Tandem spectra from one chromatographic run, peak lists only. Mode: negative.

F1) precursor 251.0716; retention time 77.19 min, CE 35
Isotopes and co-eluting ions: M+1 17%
222.173 / 100
207.057 / 88
223.202 / 84
208.025 / 47
179.121 / 40
233.172 / 38
209.153 / 21
149.159 / 17
193.175 / 14
235.245 / 13
195.148 / 13
177.075 / 12
221.225 / 12
136.874 / 11

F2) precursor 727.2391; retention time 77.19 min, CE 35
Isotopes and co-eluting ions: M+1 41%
551.231 / 100
501.144 / 74
519.267 / 30
643.077 / 19
353.231 / 19
708.894 / 14
560.457 / 13
533.336 / 13
371.184 / 11
367.292 / 11
395.263 / 11
417.314 / 11
255.168 / 10
325.121 / 10
457.384 / 10
514.918 / 9
409.320 / 9
240.983 / 9

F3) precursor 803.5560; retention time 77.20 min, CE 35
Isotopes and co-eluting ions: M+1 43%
743.519 / 100
279.176 / 4
785.146 / 2

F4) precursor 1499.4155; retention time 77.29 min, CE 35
1141.052 / 100
1481.340 / 84
835.640 / 35
1173.533 / 23
1261.494 / 18

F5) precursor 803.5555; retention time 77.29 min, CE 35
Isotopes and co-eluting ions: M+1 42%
743.464 / 100
757.267 / 4
717.272 / 3
279.320 / 2

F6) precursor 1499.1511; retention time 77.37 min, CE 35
1281.253 / 100
1478.244 / 76

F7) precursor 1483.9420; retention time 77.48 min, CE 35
1453.951 / 100
1462.561 / 30
1458.609 / 26
1447.969 / 22
1443.737 / 11
1468.321 / 9
1308.994 / 8
1452.662 / 8
1324.010 / 6
1309.716 / 5
1365.536 / 4
1377.154 / 4
1453.278 / 3
1299.647 / 3
1303.269 / 3
1437.912 / 3
1456.372 / 3
1457.029 / 3

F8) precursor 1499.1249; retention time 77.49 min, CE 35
1477.378 / 100
1462.541 / 92
1364.413 / 25

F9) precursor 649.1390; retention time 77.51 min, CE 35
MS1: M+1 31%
605.135 / 100
631.381 / 6
588.503 / 4
565.128 / 4
607.582 / 4
603.584 / 3
589.414 / 3
647.393 / 3
612.936 / 2
376.377 / 2

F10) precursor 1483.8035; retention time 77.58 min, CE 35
1453.838 / 100
1462.626 / 29
1458.618 / 27
1309.218 / 15
1447.801 / 15
1453.123 / 14
1443.643 / 10
1468.259 / 7
1452.329 / 7
1323.652 / 6
1365.178 / 5
1444.464 / 5
1461.656 / 5
1437.810 / 4
1442.285 / 3
1299.035 / 3
1456.160 / 3
1377.173 / 2

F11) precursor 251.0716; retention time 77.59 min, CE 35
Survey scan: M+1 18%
223.204 / 100
208.123 / 47
207.252 / 43
222.138 / 32
233.269 / 25
194.106 / 19
235.179 / 7
179.069 / 7
195.107 / 6
169.132 / 6
190.915 / 6
210.822 / 5
189.034 / 5

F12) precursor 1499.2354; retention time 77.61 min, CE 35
1380.543 / 100
1155.859 / 67
783.087 / 60

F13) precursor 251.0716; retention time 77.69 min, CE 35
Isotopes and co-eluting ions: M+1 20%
251.068 / 100
223.094 / 10
207.188 / 7
233.178 / 5
208.231 / 5
222.186 / 3
209.204 / 3
149.040 / 1
235.101 / 1
158.196 / 1
185.036 / 1
191.087 / 1
224.246 / 1

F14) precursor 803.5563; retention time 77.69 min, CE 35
743.437 / 100
751.270 / 2
759.200 / 2

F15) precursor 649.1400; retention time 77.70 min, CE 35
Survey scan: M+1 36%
605.251 / 100
639.382 / 7
621.280 / 4
631.826 / 3
589.410 / 2
585.183 / 2

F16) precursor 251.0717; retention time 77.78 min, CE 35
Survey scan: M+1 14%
233.192 / 100
223.095 / 97
207.116 / 82
222.091 / 56
209.217 / 24
224.273 / 19
206.199 / 17
179.122 / 15
145.024 / 13
188.952 / 12
105.028 / 11
211.222 / 9
194.174 / 7

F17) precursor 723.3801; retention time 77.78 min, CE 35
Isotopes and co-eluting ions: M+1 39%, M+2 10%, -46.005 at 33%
677.131 / 100
397.169 / 19
704.978 / 4
679.265 / 3
415.120 / 2
475.332 / 2

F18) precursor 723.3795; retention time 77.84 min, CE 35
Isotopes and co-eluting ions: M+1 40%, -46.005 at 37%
677.161 / 100
397.243 / 15
415.235 / 3
704.416 / 3
678.963 / 3
634.550 / 3
471.739 / 3
491.291 / 2

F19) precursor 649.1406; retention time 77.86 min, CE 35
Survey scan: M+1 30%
605.132 / 100
602.977 / 6
631.342 / 6
280.888 / 4
630.290 / 4
559.544 / 3
519.246 / 2

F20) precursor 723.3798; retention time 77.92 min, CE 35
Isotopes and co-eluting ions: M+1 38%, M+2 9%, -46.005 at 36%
677.203 / 100
676.529 / 12
397.139 / 10
415.106 / 4
705.243 / 3
704.092 / 3
580.973 / 3
539.291 / 2
679.606 / 2

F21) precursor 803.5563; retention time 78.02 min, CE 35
743.501 / 100
742.849 / 7
757.366 / 3

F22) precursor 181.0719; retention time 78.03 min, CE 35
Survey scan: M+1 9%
163.044 / 100
100.945 / 42
118.850 / 37
88.991 / 30
130.963 / 16
143.043 / 11
113.017 / 11
148.977 / 10
160.934 / 8
70.960 / 6
84.998 / 5
59.028 / 4
114.966 / 4
73.025 / 3
87.011 / 2

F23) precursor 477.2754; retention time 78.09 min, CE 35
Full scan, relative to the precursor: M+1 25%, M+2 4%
279.263 / 100

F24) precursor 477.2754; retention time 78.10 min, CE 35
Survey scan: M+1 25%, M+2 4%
280.312 / 100
279.315 / 62

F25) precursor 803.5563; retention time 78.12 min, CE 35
743.477 / 100
757.523 / 3

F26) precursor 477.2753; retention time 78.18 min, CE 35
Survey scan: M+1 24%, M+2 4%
279.301 / 100

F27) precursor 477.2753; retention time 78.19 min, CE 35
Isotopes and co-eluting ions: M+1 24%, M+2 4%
280.324 / 100
279.329 / 47

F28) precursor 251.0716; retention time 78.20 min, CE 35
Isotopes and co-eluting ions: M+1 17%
223.071 / 100
207.188 / 99
233.207 / 87
222.169 / 46
208.248 / 41
206.157 / 35
191.169 / 18
179.177 / 13
80.059 / 12
209.245 / 11
163.131 / 10
236.017 / 9
104.960 / 9
149.014 / 9
116.846 / 8
181.182 / 7
195.125 / 6

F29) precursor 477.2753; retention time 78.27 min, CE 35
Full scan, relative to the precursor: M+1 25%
279.203 / 100

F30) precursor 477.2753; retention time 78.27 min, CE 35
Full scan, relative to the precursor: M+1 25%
280.262 / 100
279.273 / 40

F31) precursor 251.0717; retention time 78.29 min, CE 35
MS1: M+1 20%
223.120 / 100
207.136 / 91
222.153 / 45
233.132 / 41
235.260 / 18
208.180 / 17
209.210 / 14
193.074 / 12
142.950 / 12
163.045 / 10
148.913 / 10
232.207 / 7
175.072 / 6
153.033 / 6

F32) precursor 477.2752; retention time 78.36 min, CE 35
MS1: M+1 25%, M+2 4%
280.227 / 100
281.263 / 82
279.247 / 59
253.238 / 3

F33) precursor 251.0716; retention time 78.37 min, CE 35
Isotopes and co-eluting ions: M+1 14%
207.069 / 100
223.135 / 58
222.091 / 23
208.101 / 11
179.211 / 11
221.189 / 9
116.955 / 9
163.158 / 8
97.015 / 8
236.058 / 7
235.139 / 7
206.228 / 6
204.941 / 6

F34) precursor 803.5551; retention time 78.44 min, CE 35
743.580 / 100
742.881 / 11
759.400 / 4
757.353 / 3

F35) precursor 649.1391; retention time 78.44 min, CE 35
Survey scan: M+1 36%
605.255 / 100
603.225 / 5
589.385 / 4
630.431 / 4
547.469 / 3
394.688 / 3
602.282 / 2
537.324 / 2
565.212 / 2

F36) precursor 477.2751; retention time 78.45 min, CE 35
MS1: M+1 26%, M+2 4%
280.325 / 100
281.297 / 91
279.211 / 62
253.296 / 15
463.344 / 4
392.994 / 3
461.180 / 2

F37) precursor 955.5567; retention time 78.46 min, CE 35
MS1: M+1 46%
939.043 / 100
895.181 / 75
837.346 / 52
857.323 / 33
937.082 / 30
878.988 / 29
345.364 / 22
863.238 / 19
733.606 / 18
469.260 / 17
551.368 / 15
893.460 / 15
908.508 / 13
413.005 / 11
700.411 / 11

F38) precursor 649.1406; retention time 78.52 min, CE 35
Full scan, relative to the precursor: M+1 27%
605.192 / 100
603.070 / 9
602.208 / 6
596.145 / 4
341.188 / 4
589.354 / 3
588.093 / 3
620.830 / 3
386.973 / 3
510.384 / 2
508.207 / 2
325.323 / 2

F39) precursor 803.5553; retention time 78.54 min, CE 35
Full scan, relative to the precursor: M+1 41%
743.443 / 100

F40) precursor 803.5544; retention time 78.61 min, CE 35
743.545 / 100
742.899 / 23
279.258 / 3

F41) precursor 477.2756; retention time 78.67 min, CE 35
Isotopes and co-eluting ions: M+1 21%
279.237 / 100

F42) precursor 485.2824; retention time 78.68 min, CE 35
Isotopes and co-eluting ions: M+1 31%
469.320 / 100
470.373 / 66
280.220 / 42
421.390 / 35
429.324 / 32
428.319 / 26
471.487 / 15
422.471 / 13
256.299 / 9
455.340 / 8
430.130 / 8
281.265 / 7
413.259 / 7
449.283 / 6
427.361 / 4
467.426 / 4
257.309 / 3
441.306 / 2

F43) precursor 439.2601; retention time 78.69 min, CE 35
241.292 / 100

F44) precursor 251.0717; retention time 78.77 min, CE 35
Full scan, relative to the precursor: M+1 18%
207.072 / 100
223.135 / 74
206.111 / 38
208.147 / 36
222.124 / 26
209.018 / 18
195.108 / 15
193.201 / 11
179.223 / 11
163.065 / 9
190.795 / 8
141.176 / 7
164.864 / 6

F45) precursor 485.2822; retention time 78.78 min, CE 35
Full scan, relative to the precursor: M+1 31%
469.411 / 100
470.327 / 48
421.351 / 39
280.157 / 37
429.347 / 31
428.338 / 21
422.456 / 10
471.279 / 10
468.722 / 7
413.425 / 6
467.377 / 6
430.465 / 5
455.288 / 4
427.336 / 4
256.309 / 4
257.305 / 3
386.385 / 3
255.287 / 2

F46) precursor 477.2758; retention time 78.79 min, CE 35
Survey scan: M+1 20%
279.283 / 100
461.344 / 5

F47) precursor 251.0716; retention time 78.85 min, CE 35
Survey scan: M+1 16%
207.202 / 100
223.225 / 67
208.254 / 58
233.130 / 32
179.015 / 20
195.183 / 19
221.111 / 16
222.048 / 16
204.793 / 15
192.967 / 13
219.033 / 13
215.079 / 12
236.172 / 11
209.201 / 9
181.062 / 7
231.180 / 6
190.994 / 6
169.200 / 6

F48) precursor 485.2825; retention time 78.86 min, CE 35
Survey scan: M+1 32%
469.296 / 100
470.314 / 66
280.125 / 48
421.375 / 35
429.316 / 34
428.383 / 28
471.415 / 12
422.479 / 11
413.238 / 10
430.271 / 7
467.222 / 6
455.275 / 6
281.176 / 6
449.078 / 5
255.279 / 4
386.208 / 3
372.297 / 3
256.317 / 2

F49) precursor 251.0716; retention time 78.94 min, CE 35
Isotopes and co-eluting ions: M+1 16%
223.105 / 100
208.178 / 62
233.172 / 50
222.003 / 40
179.140 / 34
193.150 / 26
205.049 / 23
235.053 / 19
209.139 / 17
214.809 / 17
173.894 / 15
167.096 / 14
164.989 / 12
105.040 / 9

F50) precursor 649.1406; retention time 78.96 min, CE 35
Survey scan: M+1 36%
605.300 / 100
631.150 / 6
588.309 / 3
602.714 / 3
537.149 / 3
613.324 / 3
505.244 / 3
416.387 / 2
628.312 / 2
594.079 / 2

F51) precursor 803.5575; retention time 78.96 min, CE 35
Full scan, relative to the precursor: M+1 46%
743.539 / 100
279.340 / 5

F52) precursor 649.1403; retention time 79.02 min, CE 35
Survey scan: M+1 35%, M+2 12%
605.197 / 100
621.204 / 4
603.427 / 4
589.452 / 3
299.292 / 2
197.097 / 2
569.299 / 2

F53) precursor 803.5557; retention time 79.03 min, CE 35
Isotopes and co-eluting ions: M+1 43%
743.458 / 100
759.557 / 5
742.848 / 5
485.200 / 2

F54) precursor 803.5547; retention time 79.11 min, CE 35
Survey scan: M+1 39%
743.441 / 100
279.236 / 3

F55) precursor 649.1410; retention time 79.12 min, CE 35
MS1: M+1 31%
605.256 / 100
603.225 / 5
471.421 / 4
589.378 / 3
617.889 / 3
549.464 / 3
547.429 / 2
587.494 / 2
454.388 / 2
370.032 / 2

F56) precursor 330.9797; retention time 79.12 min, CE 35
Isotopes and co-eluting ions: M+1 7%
313.247 / 100
287.252 / 8
285.060 / 8
270.990 / 7
312.130 / 5
315.261 / 5
181.074 / 4
215.078 / 3
301.081 / 2
236.294 / 2

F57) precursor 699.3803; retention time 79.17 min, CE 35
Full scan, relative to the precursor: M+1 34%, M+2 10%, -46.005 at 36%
653.185 / 100
397.209 / 9
635.373 / 2

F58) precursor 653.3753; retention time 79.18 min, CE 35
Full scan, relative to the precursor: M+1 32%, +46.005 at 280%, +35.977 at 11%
397.248 / 100
415.154 / 45
234.991 / 8
287.248 / 7
304.984 / 6
606.818 / 3
609.292 / 3
255.231 / 2

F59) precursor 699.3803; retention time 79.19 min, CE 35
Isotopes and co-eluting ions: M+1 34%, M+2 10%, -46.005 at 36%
654.286 / 100
653.271 / 13
397.297 / 5
685.636 / 4
610.512 / 4
467.504 / 4
664.488 / 3
670.500 / 3
255.248 / 2
684.188 / 2
434.398 / 2
688.835 / 2

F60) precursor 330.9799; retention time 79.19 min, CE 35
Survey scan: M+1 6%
313.276 / 100
180.903 / 10
312.247 / 10
314.731 / 6
286.140 / 5
287.350 / 3
270.767 / 3
269.874 / 2
161.020 / 2

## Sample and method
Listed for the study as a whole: Petroselinum crispum, blank sample
Mass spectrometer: LTQ-FT (Thermo Fisher Scientific)
Sample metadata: treatment: greenhouse grown, 15N labeled; organism: Petroselinum crispum; tissue: shoot; cultivar: Paramount
Study: LC-MS analysis of parsley
Accession: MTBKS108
